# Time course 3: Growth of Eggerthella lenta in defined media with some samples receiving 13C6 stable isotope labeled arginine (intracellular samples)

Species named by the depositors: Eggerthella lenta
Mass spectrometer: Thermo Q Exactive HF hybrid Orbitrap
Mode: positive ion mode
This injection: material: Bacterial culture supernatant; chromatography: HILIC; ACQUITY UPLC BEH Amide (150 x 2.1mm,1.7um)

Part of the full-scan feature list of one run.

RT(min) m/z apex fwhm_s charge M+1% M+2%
4.93 184.1337 4.4e4 43 - - -
4.94 155.1181 9.2e4 53 - - -
4.94 197.1674 8.5e4 5 - - -
4.94 649.4024 7.6e4 3 - - -
4.94 100.3942 6.7e4 3 - - -
4.94 388.9034 5.6e4 21 - - -
4.94 491.8071 5.5e4 30 - - -
4.94 344.9666 4.5e4 24 - - -
4.95 101.1092 3.4e5 4 - - -
4.95 240.9730 3.1e5 27 - - -
4.95 128.1183 2.2e5 26 - - -
4.95 313.1948 1.9e5 4 - - -
4.95 196.1529 9.0e4 8 - - -
4.95 649.6020 7.8e4 4 - - -
4.95 241.0636 6.1e4 3 - - -
4.95 159.0267 4.4e4 28 - - -
4.96 89.5068 1.9e5 36 - - -
4.96 115.1231 1.7e5 57 - - -
4.96 99.0138 1.2e5 11 - - -
4.96 74.0940 9.5e4 19 - - -
4.96 295.2747 9.3e4 4 - - -
4.96 163.9907 8.4e4 39 - - -
4.96 178.1441 7.5e4 4 - - -
4.96 78.0422 5.3e4 9 - - -
4.96 206.0668 4.7e4 11 - - -
4.96 214.0473 4.4e4 3 - - -
4.97 214.1500 2.5e5 9 1 15 -
4.97 667.0130 5.0e4 4 - - -
4.97 140.9667 4.5e4 19 - - -
4.97 432.8230 4.3e4 9 - - -
4.97 214.1466 3.1e5 22 - - -
4.97 100.1298 2.3e5 4 - - -
4.97 142.0040 1.8e5 23 - - -
4.97 60.0576 8.1e4 3 - - -
4.97 183.9849 8.0e4 8 - - -
4.97 214.1293 7.4e4 7 - - -
4.97 197.1686 6.3e4 7 - - -
4.97 144.1384 4.8e4 18 - - -
4.97 129.0659 4.7e4 26 - - -
4.97 74.1081 4.4e4 66 - - -
4.97 227.2197 4.2e4 7 - - -
4.98 198.1769 2.6e5 18 - - -
4.98 214.0369 1.3e5 6 - - -
4.98 214.0533 9.6e4 16 - - -
4.98 217.0980 6.6e4 22 - - -
4.98 684.6226 4.9e4 7 - - -
4.99 136.0759 1.4e5 6 - - -
4.99 143.9812 4.3e4 4 - - -
4.99 214.2049 4.3e4 9 - - -
5.00 110.0201 6.2e5 47 - - -
5.00 214.9719 1.5e5 13 - - -
5.00 213.2130 1.4e5 14 - - -
5.00 110.5218 5.7e4 10 - - -
5.01 214.1438 1.7e5 3 - - -
5.01 214.9773 8.6e4 9 - - -
5.01 213.2075 7.8e4 7 - - -
5.02 60.0810 1.5e5 5 - - -
5.02 97.5145 1.1e5 36 - - -
5.02 343.2957 8.5e4 9 - - -
5.02 676.0180 7.2e4 5 - - -
5.02 260.1510 4.9e4 47 - - -
5.02 168.9198 4.4e4 23 - - -
5.02 693.6294 4.4e4 8 - - -
5.03 90.0414 3.1e5 3 - - -
5.03 128.1183 2.1e5 31 - - -
5.03 107.0680 1.7e5 4 - - -
5.03 205.9936 1.2e5 4 - - -
5.03 80.0496 8.0e4 5 - - -
5.03 313.1435 7.4e4 7 - - -
5.03 233.1215 4.4e4 3 - - -
5.04 107.0657 8.3e4 4 - - -
5.04 87.0041 7.9e4 21 - - -
5.04 77.9989 6.4e4 39 - - -
5.04 693.4278 5.9e4 5 - - -
5.05 196.1559 1.1e5 25 - - -
5.05 214.2103 4.6e4 3 - - -
5.05 183.0010 4.5e4 12 - - -
5.05 111.9845 4.2e4 11 - - -
5.06 196.1616 2.2e5 20 - - -
5.06 214.0672 2.1e5 19 - - -
5.06 141.9536 1.3e5 13 - - -
5.06 140.0820 1.2e5 6 - - -
5.07 182.9757 1.1e5 25 - - -
5.07 143.1180 5.6e4 40 - - -
5.07 711.0396 4.3e4 3 - - -
5.07 130.0977 6.7e5 4 - - -
5.07 214.1088 4.1e5 7 - - -
5.07 74.0983 1.9e5 6 - - -
5.07 98.0714 1.4e5 4 - - -
5.07 112.0871 1.3e5 4 - - -
5.07 103.1312 5.9e4 20 - - -
5.07 78.0422 5.8e4 7 - - -
5.07 110.5219 5.2e4 22 - - -
5.07 141.9691 5.1e4 6 - - -
5.08 345.8945 1.3e5 6 - - -
5.08 240.9910 5.8e4 5 - - -
5.08 223.0544 4.8e4 8 - - -
5.08 226.1923 4.4e4 9 - - -
5.08 693.2277 4.2e4 5 - - -
5.09 158.0347 4.7e4 8 - - -
